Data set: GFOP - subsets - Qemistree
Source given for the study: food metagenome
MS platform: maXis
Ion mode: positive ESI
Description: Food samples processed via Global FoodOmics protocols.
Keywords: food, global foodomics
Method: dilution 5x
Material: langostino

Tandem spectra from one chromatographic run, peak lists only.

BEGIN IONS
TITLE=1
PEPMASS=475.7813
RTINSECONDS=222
471.300 20
470.298 75
442.301 23
411.222 39
357.212 51
298.139 100
270.144 19
230.114 28
212.102 26
187.143 34
182.082 32
173.129 30
169.096 28
165.054 36
136.077 36
86.098 17
84.081 25
72.082 21
END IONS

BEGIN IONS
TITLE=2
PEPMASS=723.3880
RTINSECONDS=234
517.249 7
488.271 12
418.237 20
417.235 100
320.180 8
286.144 12
268.129 22
260.109 11
240.136 9
233.149 25
215.140 9
189.086 6
185.092 15
167.078 9
157.098 7
136.077 8
132.100 8
129.100 7
END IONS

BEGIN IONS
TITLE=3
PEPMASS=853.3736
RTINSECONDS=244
654.287 8
623.281 6
438.206 23
437.203 100
419.193 6
417.174 16
399.167 13
389.180 6
340.155 5
260.136 5
256.130 12
253.119 7
238.118 10
213.087 6
185.091 14
160.094 8
159.092 61
157.097 5
END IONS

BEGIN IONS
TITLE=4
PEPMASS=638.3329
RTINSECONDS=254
360.196 14
277.119 29
250.128 6
249.123 29
231.110 4
230.156 19
229.154 100
228.132 5
217.118 21
211.106 4
200.138 5
183.151 4
155.118 4
129.100 10
120.081 10
104.054 5
END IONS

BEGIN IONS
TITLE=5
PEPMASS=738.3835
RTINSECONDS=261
738.392 8
464.256 27
463.254 100
445.247 8
366.207 7
350.175 7
332.158 9
314.146 17
279.169 26
277.137 11
276.133 24
259.114 6
235.108 13
207.113 8
185.094 16
167.081 9
165.103 21
120.081 36
END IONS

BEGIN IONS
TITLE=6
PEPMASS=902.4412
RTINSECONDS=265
902.441 100
808.902 15
808.403 24
807.901 28
779.891 15
779.389 12
673.850 18
673.349 25
670.272 16
635.387 10
522.303 19
482.189 14
458.189 27
375.237 15
270.109 43
262.151 23
228.098 12
213.086 29
END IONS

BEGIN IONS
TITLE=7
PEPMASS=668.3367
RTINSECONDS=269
623.032 13
622.031 100
263.134 5
253.132 8
235.118 10
215.141 5
201.123 12
174.129 5
173.128 43
156.077 13
127.087 4
111.076 4
110.071 8
101.072 4
END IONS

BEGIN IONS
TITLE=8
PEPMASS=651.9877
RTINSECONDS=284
650.176 11
649.160 28
471.029 15
453.020 23
392.074 8
391.072 43
376.225 11
373.060 12
355.046 12
341.064 7
340.089 8
339.084 100
237.145 9
212.145 7
183.146 10
157.097 10
142.938 16
120.081 8
END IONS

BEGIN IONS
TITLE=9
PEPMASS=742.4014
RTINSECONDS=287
701.327 41
644.311 32
329.105 42
244.129 34
187.072 31
147.114 49
129.103 100
END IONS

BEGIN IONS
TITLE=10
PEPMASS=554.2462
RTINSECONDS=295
554.247 100
538.298 6
536.237 18
335.081 11
129.102 7
END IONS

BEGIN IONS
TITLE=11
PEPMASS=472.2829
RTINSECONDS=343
472.281 49
258.113 8
185.078 7
184.073 100
124.999 26
105.111 4
104.107 62
86.098 10
END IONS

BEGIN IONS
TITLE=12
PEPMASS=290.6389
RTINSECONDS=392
240.105 8
228.977 20
216.977 41
210.966 10
198.967 35
190.966 20
184.073 100
181.026 9
180.958 38
172.949 22
162.948 22
154.941 27
149.009 16
136.934 16
124.999 12
112.992 29
104.106 40
86.097 18
END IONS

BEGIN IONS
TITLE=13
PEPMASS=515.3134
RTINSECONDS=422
502.328 5
460.249 5
459.248 36
328.295 7
327.290 13
313.273 8
184.073 100
146.982 4
125.000 6
104.107 29
86.097 5
END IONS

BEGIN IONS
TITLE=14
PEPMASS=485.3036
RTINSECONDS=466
479.246 17
461.237 14
446.270 15
445.268 100
427.257 10
365.303 5
346.961 7
312.324 9
308.942 9
295.318 5
294.317 19
228.978 14
210.966 7
195.001 5
176.992 33
172.954 9
154.942 8
120.964 6
END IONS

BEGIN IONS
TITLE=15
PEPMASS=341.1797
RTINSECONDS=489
341.178 100
281.101 3
269.106 3
263.092 3
251.098 5
241.074 6
229.072 3
223.063 6
211.064 3
207.051 3
205.051 4
202.056 3
201.042 4
189.044 3
148.006 3
137.026 3
129.992 3
123.015 3
END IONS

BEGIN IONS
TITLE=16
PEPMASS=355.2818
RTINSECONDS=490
355.283 100
335.188 12
317.175 5
END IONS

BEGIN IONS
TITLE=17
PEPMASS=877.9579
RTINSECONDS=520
654.526 12
493.483 12
492.477 47
474.462 6
407.165 11
226.213 7
222.098 5
209.211 10
208.205 43
205.089 11
204.086 100
196.208 7
187.077 8
186.075 20
184.075 35
144.068 6
138.053 17
126.056 22
END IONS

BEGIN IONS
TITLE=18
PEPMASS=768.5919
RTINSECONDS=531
768.589 16
710.519 9
709.516 16
563.543 5
185.076 5
184.073 100
146.980 7
END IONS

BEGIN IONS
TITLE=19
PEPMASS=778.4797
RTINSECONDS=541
778.479 64
722.546 4
721.409 9
720.409 47
719.406 100
597.421 7
596.415 32
595.411 75
574.438 7
573.430 16
185.076 5
184.073 29
146.981 35
131.084 5
91.054 5
86.098 5
END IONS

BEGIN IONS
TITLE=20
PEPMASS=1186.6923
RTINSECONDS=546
655.533 8
654.530 22
510.489 6
494.484 5
493.482 37
492.478 100
475.470 5
474.467 14
226.216 6
209.210 7
208.206 47
END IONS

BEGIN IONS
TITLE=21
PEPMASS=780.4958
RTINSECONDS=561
780.495 24
723.421 5
722.424 20
721.421 38
598.433 12
597.427 22
575.444 8
391.323 6
185.076 5
184.073 100
146.981 13
END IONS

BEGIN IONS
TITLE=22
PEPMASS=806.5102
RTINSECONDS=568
806.510 69
749.444 9
748.439 36
747.437 82
625.450 7
624.446 28
623.444 59
602.466 6
601.461 15
186.079 4
185.076 7
184.073 100
146.981 26
86.097 7
END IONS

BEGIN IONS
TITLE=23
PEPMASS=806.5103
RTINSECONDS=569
806.510 59
749.442 9
748.439 31
747.436 70
625.449 7
624.447 25
623.444 60
602.467 5
601.461 14
185.076 6
184.073 100
146.981 27
131.084 4
86.097 7
END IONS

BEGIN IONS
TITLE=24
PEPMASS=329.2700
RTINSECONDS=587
327.347 11
209.209 6
208.205 67
184.073 100
124.999 12
86.096 7
END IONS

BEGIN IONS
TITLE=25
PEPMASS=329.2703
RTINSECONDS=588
327.345 24
326.339 6
209.209 8
208.206 60
185.075 7
184.073 100
124.999 24
86.098 9
END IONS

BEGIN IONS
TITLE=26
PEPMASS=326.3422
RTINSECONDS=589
326.342 100
324.326 5
285.296 6
284.294 21
209.208 5
208.206 31
184.073 42
125.000 9
86.097 2
END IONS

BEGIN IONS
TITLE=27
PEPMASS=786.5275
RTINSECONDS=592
646.493 10
645.489 20
185.076 6
184.073 100
END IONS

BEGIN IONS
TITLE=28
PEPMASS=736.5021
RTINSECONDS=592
596.475 20
595.473 47
311.258 15
185.077 6
184.073 100
END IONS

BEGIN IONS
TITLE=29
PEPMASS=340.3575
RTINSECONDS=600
340.357 100
338.344 2
270.316 1
208.206 3
184.074 4
124.998 1
88.076 11
85.102 1
END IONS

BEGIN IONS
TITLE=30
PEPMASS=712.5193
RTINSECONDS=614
712.527 8
572.476 11
571.473 27
360.261 7
359.259 6
185.076 5
184.073 100
END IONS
